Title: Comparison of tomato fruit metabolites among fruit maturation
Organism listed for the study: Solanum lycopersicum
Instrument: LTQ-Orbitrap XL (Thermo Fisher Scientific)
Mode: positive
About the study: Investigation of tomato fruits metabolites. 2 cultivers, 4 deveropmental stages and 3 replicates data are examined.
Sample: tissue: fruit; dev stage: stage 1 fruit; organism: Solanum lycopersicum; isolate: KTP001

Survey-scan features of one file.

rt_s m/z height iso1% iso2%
918 260.186 3.2e4 - -
918 414.233 3.0e4 - -
919 320.186 3.6e4 - -
919 312.123 3.1e4 - -
921 448.748 3.6e4 - -
921 250.191 3.3e4 - -
921 577.853 3.1e4 - -
923 199.199 5.5e4 - -
923 223.133 3.9e4 - -
925 378.176 8.4e4 - -
925 241.143 6.9e4 - -
927 364.197 3.7e4 - -
927 167.107 3.6e4 - -
927 361.149 3.6e4 - -
929 282.079 3.0e4 - -
930 327.034 4.7e4 - -
934 433.170 4.1e4 - -
934 577.867 3.9e4 - -
934 577.853 3.5e4 - -
938 380.191 1.6e5 18 -
938 314.139 1.0e5 18 -
938 245.138 7.6e4 - -
938 424.218 4.9e4 - -
940 201.112 1.5e5 - -
940 183.102 1.1e5 - -
940 351.715 7.2e4 - -
940 476.191 5.6e4 - -
940 327.052 5.5e4 - -
940 199.200 5.5e4 - -
940 520.333 4.8e4 - -
940 363.165 3.2e4 - -
940 577.927 2.9e4 - -
942 199.180 6.7e4 - -
942 521.249 4.0e4 - -
942 111.044 3.3e4 - -
949 199.198 5.6e4 - -
949 187.126 5.0e4 - -
949 312.123 4.5e4 - -
949 578.029 3.7e4 - -
949 492.186 3.3e4 - -
951 199.180 6.4e4 - -
951 578.148 3.1e4 - -
955 199.198 6.4e4 - -
955 235.187 3.2e4 - -
957 414.233 4.3e4 - -
959 289.165 4.4e4 - -
959 235.175 3.2e4 - -
961 468.244 4.7e4 - -
961 327.057 4.7e4 - -
964 577.993 3.2e4 - -
966 250.191 7.5e4 - -
968 430.171 5.8e4 - -
968 577.948 4.0e4 - -
968 190.057 3.1e4 - -
970 265.143 1.0e5 23 -
970 577.887 3.7e4 - -
970 400.244 3.6e4 - -
970 818.413 3.1e4 - -
971 578.290 3.5e4 - -
973 689.335 7.8e4 34 -
973 327.053 4.7e4 - -
975 199.200 5.6e4 - -
975 490.228 3.6e4 - -
977 578.071 2.9e4 - -
978 303.090 2.1e5 14 -
978 424.218 4.9e4 - -
978 567.350 4.0e4 - -
978 363.165 3.0e4 - -
980 140.125 3.3e4 - -
982 148.638 5.1e4 - -
982 578.189 3.3e4 - -
984 327.049 3.6e4 - -
984 296.269 3.6e4 - -
986 578.210 4.3e4 - -
988 627.382 6.8e4 28 -
988 199.203 5.7e4 - -
990 282.112 6.2e4 - -
990 235.175 3.9e4 - -
990 578.273 3.1e4 - -
994 533.259 5.0e4 - -
994 818.914 3.0e4 - -
994 578.145 3.0e4 - -
996 348.186 3.3e4 - -
998 199.204 5.8e4 - -
998 577.978 4.0e4 - -
998 302.233 3.1e4 - -
999 303.050 2.1e5 15 -
999 199.180 7.0e4 15 -
999 465.103 5.2e4 - -
999 564.359 4.9e4 - -
999 327.083 3.1e4 - -
1001 327.076 3.9e4 - -
1001 578.169 3.0e4 - -
1003 348.274 8.4e4 - -
1003 327.071 4.7e4 - -
1003 578.135 3.0e4 - -
1005 304.248 1.2e5 - -
1005 578.031 3.2e4 - -
1009 199.198 5.7e4 - -
1013 199.200 6.0e4 - -
1017 538.228 1.1e5 27 -
1017 503.191 4.6e4 - -
1017 327.062 4.5e4 - -
1017 577.985 4.4e4 - -
1017 541.266 3.3e4 - -
1017 577.939 3.0e4 - -
1019 446.181 7.2e4 - -
1019 284.128 7.1e4 - -
1019 235.177 4.3e4 - -
1023 315.134 7.9e4 - -
1025 436.218 1.3e5 - -
1025 578.010 3.8e4 - -
1025 135.117 3.0e4 - -
1026 462.176 5.3e4 - -
1026 249.060 3.1e4 - -
1026 578.062 3.0e4 - -
1026 401.181 3.0e4 - -
1028 183.078 3.0e4 - -
1030 388.160 9.4e4 22 -
1030 327.070 5.1e4 - -
1032 199.202 6.7e4 - -
1032 577.895 3.4e4 - -
1032 577.844 2.9e4 - -
1034 213.149 4.1e4 - -
1034 503.248 3.8e4 - -
1038 772.448 3.2e4 - -
1038 577.906 3.1e4 - -
1042 207.138 4.4e4 - -
1042 490.228 3.3e4 - -
1043 473.202 7.9e4 23 -
1045 199.204 5.8e4 - -
1045 282.079 4.1e4 - -
1047 577.845 3.4e4 - -
1049 476.191 8.0e4 20 -
1049 327.081 4.7e4 - -
1049 252.217 4.4e4 - -
1049 577.780 3.6e4 - -
1051 207.159 1.7e5 10 16
1051 434.238 6.6e4 - -
1051 235.185 6.3e4 - -
1053 195.123 3.7e4 - -
1055 449.108 5.1e4 - -
1055 325.057 3.6e4 - -
1055 695.113 3.0e4 - -
1056 436.218 1.5e5 19 -
1056 199.203 4.7e4 - -
1056 348.274 4.4e4 - -
1056 272.186 4.1e4 - -
1056 683.361 3.5e4 - -
1056 428.210 2.9e4 - -
1058 371.206 4.5e4 - -
1060 577.953 4.3e4 - -
1060 633.143 3.3e4 44 -
1064 199.200 6.1e4 - -
1064 577.981 3.5e4 - -
1067 327.070 4.7e4 - -
1067 577.767 2.9e4 - -
1069 577.876 3.3e4 - -
1071 577.904 4.2e4 - -
1073 330.134 4.4e4 - -
1073 577.755 3.5e4 - -
1075 577.829 3.5e4 - -
1075 577.856 3.5e4 - -
1077 476.191 1.7e5 30 -
1077 199.201 6.5e4 - -
1077 800.346 5.6e4 - -
1077 327.075 5.2e4 - -
1079 314.139 1.1e5 15 -
1079 577.804 3.7e4 - -
1081 727.208 1.6e5 43 -
1082 219.102 4.4e4 - -
1084 237.112 3.7e4 - -
1086 577.637 3.5e4 - -
1088 327.062 5.1e4 - -
1092 577.689 2.9e4 - -
1099 577.555 4.1e4 - -
1101 410.144 9.8e4 19 -
1101 327.050 3.9e4 - -
1101 427.171 3.6e4 - -
1101 436.218 3.0e4 - -
1103 199.204 5.8e4 - -
1103 538.228 4.1e4 - -
1105 209.154 7.1e4 21 -
1105 305.105 4.1e4 - -
1105 577.673 3.4e4 - -
1105 577.703 3.1e4 - -
1107 371.206 1.1e5 25 -
1107 199.206 5.5e4 - -
1107 327.067 4.8e4 - -
1107 577.741 3.1e4 - -
1109 577.806 3.2e4 - -
1115 327.073 3.9e4 - -
1116 199.202 6.4e4 - -
1116 577.862 4.3e4 - -
1116 327.068 4.2e4 - -
1116 577.839 3.2e4 - -
1116 577.874 3.1e4 - -
1118 698.302 3.8e4 - -
1120 199.200 5.9e4 - -
1120 327.060 5.1e4 - -
